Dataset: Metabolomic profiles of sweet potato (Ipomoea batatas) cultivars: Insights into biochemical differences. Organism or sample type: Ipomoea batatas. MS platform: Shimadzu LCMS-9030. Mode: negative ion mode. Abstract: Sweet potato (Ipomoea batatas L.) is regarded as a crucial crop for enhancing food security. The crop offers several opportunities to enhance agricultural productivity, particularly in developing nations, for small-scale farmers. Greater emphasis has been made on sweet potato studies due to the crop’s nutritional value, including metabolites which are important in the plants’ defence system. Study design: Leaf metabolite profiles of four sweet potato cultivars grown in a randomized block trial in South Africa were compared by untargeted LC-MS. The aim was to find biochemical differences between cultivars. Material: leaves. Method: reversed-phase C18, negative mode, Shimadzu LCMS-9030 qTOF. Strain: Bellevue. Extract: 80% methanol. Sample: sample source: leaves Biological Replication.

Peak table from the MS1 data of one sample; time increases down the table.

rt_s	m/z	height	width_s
373	723.7966	1.8e3	4
373	676.1938	1.1e3	2
373	808.5153	1.0e3	2
373	724.0735	9.9e2	3
373	740.3639	9.8e2	5
373	724.6115	9.4e2	5
373	725.5355	8.5e2	5
373	722.7798	2.5e3	5
373	713.4683	1.8e3	3
373	743.3471	1.8e3	15
373	712.4673	1.2e3	2
373	724.8309	1.0e3	5
373	725.4957	1.0e3	7
373	722.1256	3.2e3	5
373	722.9666	3.0e3	8
373	722.0926	2.8e3	6
373	721.8988	2.6e3	4
373	676.5006	2.0e3	2
373	808.4467	1.3e3	4
373	722.1829	3.3e3	5
373	722.3048	2.7e3	5
373	724.3269	2.5e3	2
373	723.4800	2.2e3	3
373	722.7178	2.2e3	14
373	722.8758	2.2e3	5
373	722.8422	2.0e3	5
373	723.8707	1.6e3	14
374	723.5391	3.0e3	3
374	723.7409	2.7e3	3
374	461.1521	1.1e3	5
374	723.9427	1.1e3	3
374	722.9062	1.9e3	2
374	463.2477	1.2e3	10
374	766.3961	1.1e3	14
374	721.9675	3.4e3	6
374	722.2125	3.1e3	6
374	721.8617	2.8e3	4
374	722.6229	2.7e3	5
374	789.5010	1.5e3	2
374	397.0449	1.3e3	2
374	724.4551	9.6e2	6
374	725.6051	8.8e2	4
374	808.4693	2.6e3	4
374	676.5223	2.5e3	2
374	723.9727	1.4e3	5
374	724.2934	2.1e3	5
375	721.6474	3.0e3	5
375	722.8138	2.5e3	5
375	676.4769	8.3e2	1
375	724.4860	1.8e3	3
375	721.2594	1.6e3	3
375	724.5202	1.1e3	6
375	723.1019	3.2e3	7
375	676.5381	1.3e3	2
375	721.8348	2.9e3	5
375	723.7503	2.3e3	1
375	724.5438	1.4e3	2
375	789.5191	1.0e3	3
375	983.5657	1.0e3	3
376	765.3930	2.4e3	14
376	723.8313	2.2e3	6
376	712.4884	2.1e3	3
376	711.4644	9.0e2	2
376	793.4752	8.7e2	3
376	676.2366	1.2e3	3
376	724.9468	9.0e2	5
376	711.4974	3.0e3	3
376	676.4948	1.6e3	2
376	713.4854	1.6e3	2
376	809.1922	8.5e2	2
376	809.4694	1.2e3	3
376	808.4512	1.6e3	3
376	721.7426	1.5e3	3
376	721.2144	9.1e2	1
376	397.0512	8.5e2	2
376	675.6039	8.3e2	1
377	780.3290	1.5e3	17
377	711.5210	1.4e3	2
377	723.7653	1.3e3	2
377	791.1754	9.5e2	5
377	721.2949	1.3e3	2
377	753.2191	9.4e2	6
377	723.1603	2.0e3	2
377	789.1749	2.0e3	5
378	704.2305	1.4e3	5
378	712.5093	9.2e2	2
378	857.3421	2.6e3	17
378	808.4943	9.6e2	3
378	847.3137	9.0e2	4
378	547.2704	8.8e2	3
378	295.2283	1.6e3	4
379	703.2285	2.3e3	5
379	545.2982	1.5e3	3
379	807.4540	1.4e3	6
379	676.2281	1.1e3	4
379	723.5480	3.0e3	2
379	721.2747	1.3e3	3
379	858.3459	1.2e3	16
379	788.3538	8.2e2	10
380	796.3039	2.0e3	15
380	724.1042	1.1e3	7
380	724.7709	8.2e2	7
380	725.4968	1.2e3	5
380	724.7374	8.2e2	7
380	397.0450	1.5e3	1
380	676.5309	1.4e3	2
380	675.2089	1.4e3	2
380	808.5136	9.0e2	5
380	721.9964	3.4e3	7
380	721.8654	3.2e3	3
380	721.7993	3.0e3	4
380	711.5016	2.7e3	3
380	711.4820	2.1e3	8
380	724.0018	1.3e3	4
380	758.3473	1.2e3	15
380	715.3009	1.1e3	8
380	740.3641	8.1e2	7
381	675.2575	1.1e3	2
381	725.5358	8.5e2	5
381	722.8129	2.3e3	5
381	712.4759	1.5e3	5
381	723.9075	1.3e3	6
381	721.2545	1.1e3	6
381	716.3027	1.1e3	3
381	724.8665	9.1e2	8
381	722.1272	3.4e3	5
381	723.0658	3.2e3	7
381	721.6750	2.2e3	2
381	723.6116	2.0e3	6
381	723.6977	1.9e3	6
381	722.9335	1.8e3	3
381	781.3240	1.4e3	17
381	722.0661	3.3e3	5
381	722.0927	2.9e3	5
381	808.4640	2.6e3	5
381	721.8984	2.5e3	6
381	675.2454	9.4e2	3
381	676.5119	3.0e3	3
381	398.1391	1.6e3	8
381	792.3630	9.0e2	16
381	677.0046	8.7e2	2
382	722.2128	2.9e3	5
382	722.7486	2.8e3	3
382	787.3504	1.6e3	16
382	724.1305	1.3e3	3
382	721.6469	3.0e3	5
382	722.2717	2.7e3	6
382	676.2609	1.7e3	2
382	774.2860	1.2e3	16
382	711.4628	1.1e3	3
382	725.0345	8.6e2	8
382	445.2607	8.5e2	6
382	677.1509	8.4e2	2
382	779.3253	3.4e3	17
382	722.6555	2.9e3	6
382	712.4977	1.7e3	4
382	397.0414	1.6e3	3
382	811.3237	1.5e3	15
382	675.2735	1.2e3	3
382	724.9056	1.1e3	6
382	675.5464	1.8e3	4
382	721.2704	1.3e3	2
382	716.3457	1.2e3	12
382	724.9477	1.2e3	2
383	721.8344	3.1e3	5
383	792.3070	9.2e2	11
383	443.1415	3.1e3	7
383	807.4515	1.6e3	5
383	724.9890	1.1e3	13
383	676.6840	9.1e2	2
383	711.5192	1.3e3	5
383	724.5483	1.2e3	5
383	723.4803	2.1e3	7
383	789.4964	1.3e3	2
383	477.2869	8.2e2	6
383	721.7147	2.1e3	2
383	721.7420	1.8e3	4
383	779.2846	1.4e3	17
384	791.3029	2.0e3	16
384	793.4711	1.1e3	3
384	671.2732	9.4e2	6
384	793.4514	1.3e3	3
384	861.2849	1.0e3	17
384	723.5096	2.4e3	5
384	817.1905	9.0e2	5
385	701.2849	1.9e3	8
385	841.3263	1.3e3	19
385	675.4916	1.3e3	2
385	676.5155	2.2e3	1
385	721.6744	1.8e3	2
385	778.2899	1.5e3	16
385	805.1692	1.4e3	5
385	833.1638	9.8e2	4
386	724.2053	2.0e3	11
386	807.4540	1.1e3	2
386	563.2543	2.0e3	14
386	807.4960	8.9e2	1
386	722.1121	2.3e3	2
386	627.2133	1.0e3	4
386	591.2583	8.7e2	7
386	770.2903	8.4e2	3
386	722.3206	1.8e3	1
386	723.1564	1.7e3	2
386	722.2877	9.2e2	2
387	722.7392	1.0e3	2
387	405.2769	1.9e3	6
387	722.0016	1.2e3	3
387	312.2052	2.8e3	5
387	337.1430	2.2e3	3
387	301.1660	2.1e3	3
387	721.8458	1.3e3	1
387	577.2575	1.2e3	12
387	339.1403	1.1e3	4
387	722.2530	1.1e3	3
387	338.1444	8.4e2	2
387	564.2574	8.1e2	4
387	698.3701	1.5e3	7
387	722.5971	1.0e3	3
388	685.2898	3.0e3	7
388	721.6932	9.0e2	3
388	559.6641	2.0e3	1
388	559.9689	1.4e3	1
389	561.6262	9.4e2	4
389	722.5434	1.4e3	1
389	277.1515	2.3e3	1
389	722.4866	1.1e3	2
389	513.4335	1.0e3	3
389	561.7816	9.6e2	4
389	549.4245	3.1e3	3
389	561.1071	2.8e3	6
389	560.2247	2.4e3	4
389	560.6933	1.9e3	4
389	561.2581	1.7e3	4
389	132.9231	9.8e2	3
389	560.1660	3.2e3	6
389	560.8715	3.0e3	6
389	560.2785	2.8e3	4
389	560.6423	2.1e3	5
389	551.4053	1.6e3	5
389	562.1423	8.1e2	11
390	549.4335	3.3e3	1
390	561.0357	2.9e3	6
390	559.8759	2.8e3	3
390	721.5081	2.3e3	3
390	550.4102	1.9e3	2
390	560.6681	1.6e3	4
390	559.9291	3.2e3	5
390	560.9216	3.1e3	7
390	560.7228	2.5e3	6
390	561.9765	1.7e3	6
390	561.2002	1.5e3	3
390	561.8456	1.5e3	6
390	253.0929	1.2e3	4
390	596.2306	1.2e3	6
390	611.2392	1.0e3	6
390	561.0057	3.0e3	6
390	559.5289	2.8e3	7
390	561.0688	2.7e3	7
390	560.6123	2.0e3	5
390	562.5446	1.6e3	2
390	562.9118	1.1e3	6
390	612.2283	8.3e2	3
390	559.7811	3.1e3	5
390	560.8931	3.0e3	6
390	561.9243	1.7e3	5
390	556.7511	9.7e2	1
391	559.9517	3.3e3	4
391	561.4838	2.4e3	14
391	407.2639	1.5e3	6
391	562.9517	1.3e3	6
391	560.3986	1.2e3	4
391	562.1130	9.1e2	4
391	551.4357	1.3e3	5
391	561.8133	1.2e3	6
391	557.2979	1.0e3	4
391	604.3430	8.7e2	6
391	560.2471	3.2e3	5
391	266.1514	1.4e3	6
391	563.0442	8.4e2	5
391	562.4625	1.7e3	15
391	117.9280	9.2e2	21
391	616.2378	9.1e2	6
391	779.4663	1.6e3	5
391	550.3971	1.2e3	5
392	560.5566	3.0e3	6
392	562.5326	1.3e3	1
392	550.4119	1.3e3	3
392	643.2626	9.2e2	5
392	562.0686	1.7e3	6
392	465.2630	8.8e2	5
392	559.8818	1.4e3	2
392	559.9702	1.3e3	3
392	559.6429	1.2e3	2
392	988.5811	8.8e2	6
392	737.2246	2.5e3	6
392	559.6631	2.5e3	2
392	503.2927	1.4e3	2
393	723.5104	1.3e3	2
393	562.5020	1.9e3	5
393	724.5273	1.8e3	2
393	560.0223	1.6e3	2
393	721.4933	1.0e3	6
393	774.1815	2.3e3	5
393	777.3005	1.5e3	5
393	564.3266	1.5e3	6
393	561.2002	1.3e3	4
393	677.2041	8.4e2	6
393	716.3555	1.9e3	5
393	542.2514	1.2e3	5
393	725.1285	8.4e2	2
394	775.3539	3.3e3	5
394	723.5286	2.0e3	2
394	559.7105	8.7e2	1
394	560.5730	8.1e2	2
394	559.5590	1.8e3	2
394	723.5674	1.7e3	3
394	781.3395	1.2e3	5
394	779.3037	1.1e3	12
394	859.3555	1.0e3	2
394	475.2665	3.4e3	6
394	778.3033	9.0e2	3
394	364.2497	3.0e3	6
395	535.3132	2.3e3	3
395	724.5688	1.1e3	4
395	740.3722	9.8e2	4
395	776.3574	1.4e3	5
395	297.2437	1.6e3	4
395	277.1557	1.2e3	2
395	560.4224	2.2e3	13
395	365.2530	9.1e2	7
396	557.3012	8.5e2	1
396	562.4282	1.3e3	15
396	562.9145	1.0e3	5
396	561.2133	3.0e3	2
396	563.2650	9.6e2	3
396	604.3427	9.4e2	8
396	551.4049	1.6e3	4
396	550.4283	1.1e3	3
397	560.8099	3.1e3	5
397	559.7250	2.8e3	5
397	278.2208	2.5e3	6
397	277.1517	2.2e3	2
397	559.7435	2.1e3	2
397	540.2359	1.2e3	6
397	554.2883	1.0e3	14
397	112.9853	9.3e2	12
397	560.8416	3.0e3	6
397	560.2468	2.9e3	5
397	560.0042	2.9e3	5
397	559.5295	2.8e3	6
397	560.7539	2.4e3	7
397	627.3003	1.9e3	7
397	560.6687	1.8e3	3
397	562.0680	1.2e3	8
397	559.7810	3.1e3	5
397	561.5508	1.6e3	5
397	596.2902	1.3e3	14
397	561.6096	1.2e3	2
397	559.8752	2.9e3	2
397	560.2789	2.8e3	3
397	723.5298	2.4e3	1
397	560.6932	1.5e3	4
397	560.3989	1.3e3	3
397	550.4466	1.1e3	2
397	683.2212	9.2e2	6
397	780.4677	8.9e2	2
397	557.0810	8.3e2	2
398	560.1952	3.2e3	3
398	560.2251	2.9e3	5
398	562.0374	1.7e3	5
398	249.1499	1.4e3	6
398	643.2607	1.2e3	2
398	550.3942	1.0e3	2
398	561.7274	9.8e2	2
398	628.3049	8.6e2	7
398	560.1392	2.4e3	1
398	559.2380	2.0e3	4
398	625.2984	1.2e3	12
398	603.3403	2.5e3	7
398	608.2268	9.5e2	7
398	560.0579	3.0e3	7
398	561.5826	1.2e3	7
398	661.2402	8.9e2	7
398	562.5377	1.4e3	5
399	560.8710	2.6e3	7
399	503.2977	1.7e3	7
399	561.8973	1.6e3	6
399	559.7436	1.5e3	3
399	724.5449	9.7e2	3
399	559.5644	1.8e3	5
399	562.0073	1.8e3	6
399	559.2021	1.2e3	4
400	561.2239	1.8e3	5
400	549.4033	1.4e3	4
400	549.4354	2.0e3	3
400	551.4069	1.1e3	2
400	792.3739	2.6e3	4
400	724.5305	1.4e3	1
401	559.8997	2.0e3	1
401	596.3454	1.2e3	9
